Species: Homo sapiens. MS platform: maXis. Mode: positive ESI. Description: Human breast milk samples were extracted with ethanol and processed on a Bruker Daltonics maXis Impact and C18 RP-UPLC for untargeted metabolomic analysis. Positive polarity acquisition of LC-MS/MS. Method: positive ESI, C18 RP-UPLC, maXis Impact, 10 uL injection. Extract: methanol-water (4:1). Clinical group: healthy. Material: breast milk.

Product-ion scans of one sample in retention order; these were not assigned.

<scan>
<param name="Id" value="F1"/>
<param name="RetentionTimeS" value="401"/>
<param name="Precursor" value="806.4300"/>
<productMz>106.067 152.068 170.082 175.000 184.073 207.999 220.040 324.228 341.307 342.315 343.324 542.328 560.331 561.338 590.342 606.874 625.509 770.421</productMz>
<intensity>0.08 0.17 0.10 0.07 0.19 0.07 0.15 0.10 1.00 0.09 0.08 0.13 0.69 0.36 0.13 0.08 0.08 0.09</intensity>
</scan>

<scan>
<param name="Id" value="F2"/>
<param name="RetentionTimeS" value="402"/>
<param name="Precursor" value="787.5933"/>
<productMz>109.103 134.003 184.073 185.078 324.230 337.203 358.025 390.670 438.017 466.982 528.956 592.034 593.555 603.538 604.538 605.536 713.478 787.596</productMz>
<intensity>0.06 0.03 1.00 0.05 0.04 0.04 0.05 0.04 0.04 0.06 0.04 0.05 0.04 0.19 0.15 0.05 0.04 0.04</intensity>
</scan>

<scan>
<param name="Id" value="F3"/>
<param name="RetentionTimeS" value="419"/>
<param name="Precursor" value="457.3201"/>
<productMz>239.133 240.131 257.143 258.148 275.153 276.157 277.189 293.165 294.165 296.163 311.175 312.177</productMz>
<intensity>0.13 0.05 0.16 0.04 1.00 0.18 0.03 0.50 0.09 0.02 0.10 0.02</intensity>
</scan>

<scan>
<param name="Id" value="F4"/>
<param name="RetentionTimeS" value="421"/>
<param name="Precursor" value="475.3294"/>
<productMz>171.002 195.075 217.008 237.953 238.087 239.134 257.143 275.154 276.156 277.152 293.164 294.163 311.176 312.181 316.176 359.253 365.174 435.062</productMz>
<intensity>0.03 0.03 0.03 0.03 0.04 0.12 0.21 1.00 0.13 0.05 0.39 0.09 0.05 0.04 0.05 0.03 0.03 0.04</intensity>
</scan>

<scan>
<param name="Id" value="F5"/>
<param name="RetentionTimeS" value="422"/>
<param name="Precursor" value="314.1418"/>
<productMz>105.034 130.998 149.061 172.018 173.017 174.991 207.087 237.281 239.133 249.175 257.146 271.093 275.153 278.147 292.133 293.166 299.171 311.170</productMz>
<intensity>0.18 0.06 0.30 0.05 0.05 0.06 0.06 0.05 0.15 0.05 0.20 0.06 1.00 0.05 0.05 0.14 0.05 0.09</intensity>
</scan>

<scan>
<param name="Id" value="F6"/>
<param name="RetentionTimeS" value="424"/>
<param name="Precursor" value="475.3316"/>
<productMz>149.107 167.125 239.129 257.140 275.153 276.156 277.142 277.191 278.166 279.268 293.166 293.362 294.168 298.161 319.004 341.174 355.162 403.263</productMz>
<intensity>0.05 0.04 0.19 0.40 1.00 0.15 0.05 0.04 0.04 0.04 0.30 0.04 0.16 0.06 0.04 0.05 0.04 0.04</intensity>
</scan>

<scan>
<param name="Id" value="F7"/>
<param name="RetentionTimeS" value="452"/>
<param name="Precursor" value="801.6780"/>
<productMz>120.990 149.048 184.073 185.077 186.084 266.247 269.131 345.913 391.040 435.298 517.791 581.133 589.103 615.830 671.356 710.579 713.987 799.478</productMz>
<intensity>0.04 0.04 1.00 0.10 0.04 0.03 0.04 0.04 0.03 0.04 0.05 0.04 0.03 0.05 0.04 0.04 0.04 0.43</intensity>
</scan>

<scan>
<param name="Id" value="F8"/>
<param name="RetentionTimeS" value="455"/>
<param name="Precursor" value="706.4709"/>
<productMz>119.088 165.035 165.098 184.073 185.076 196.884 211.130 236.142 247.205 289.174 291.233 296.096 312.261 337.097 337.205 365.100 537.533 541.175</productMz>
<intensity>0.07 0.06 0.08 1.00 0.07 0.06 0.06 0.07 0.08 0.06 0.17 0.05 0.06 0.07 0.10 0.13 0.09 0.08</intensity>
</scan>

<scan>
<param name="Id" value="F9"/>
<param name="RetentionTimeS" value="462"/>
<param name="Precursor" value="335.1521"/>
<productMz>140.985 148.989 153.991 157.017 158.993 167.000 171.009 172.989 174.991 176.989 177.027 189.005 225.042 241.057 245.112 281.096 317.180 318.182</productMz>
<intensity>0.15 0.12 0.18 0.15 0.08 0.10 0.11 0.10 0.15 0.10 0.10 0.26 0.09 0.10 0.09 0.08 1.00 0.31</intensity>
</scan>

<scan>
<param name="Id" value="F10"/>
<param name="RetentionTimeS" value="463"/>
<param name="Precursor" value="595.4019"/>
<productMz>301.146 301.200 317.178 318.181 335.190 336.191 337.189 339.182</productMz>
<intensity>0.02 0.04 0.66 0.09 1.00 0.23 0.02 0.04</intensity>
</scan>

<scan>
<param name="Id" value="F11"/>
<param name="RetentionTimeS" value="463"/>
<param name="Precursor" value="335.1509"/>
<productMz>140.986 149.059 153.994 154.996 157.019 161.013 168.007 168.980 174.991 175.025 179.021 183.035 185.009 189.007 203.022 317.178 318.188 333.159</productMz>
<intensity>0.12 0.12 0.13 0.20 0.13 0.13 0.14 0.14 0.27 0.12 0.16 0.12 0.18 0.50 0.14 1.00 0.18 0.13</intensity>
</scan>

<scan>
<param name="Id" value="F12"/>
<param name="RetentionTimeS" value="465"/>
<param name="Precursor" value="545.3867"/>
<productMz>123.980 184.078 232.090 247.934 248.217 301.203 303.188 315.165 317.178 318.182 329.143 335.190 336.190 338.171</productMz>
<intensity>0.02 0.02 0.02 0.02 0.02 0.03 0.04 0.02 0.57 0.12 0.02 1.00 0.20 0.02</intensity>
</scan>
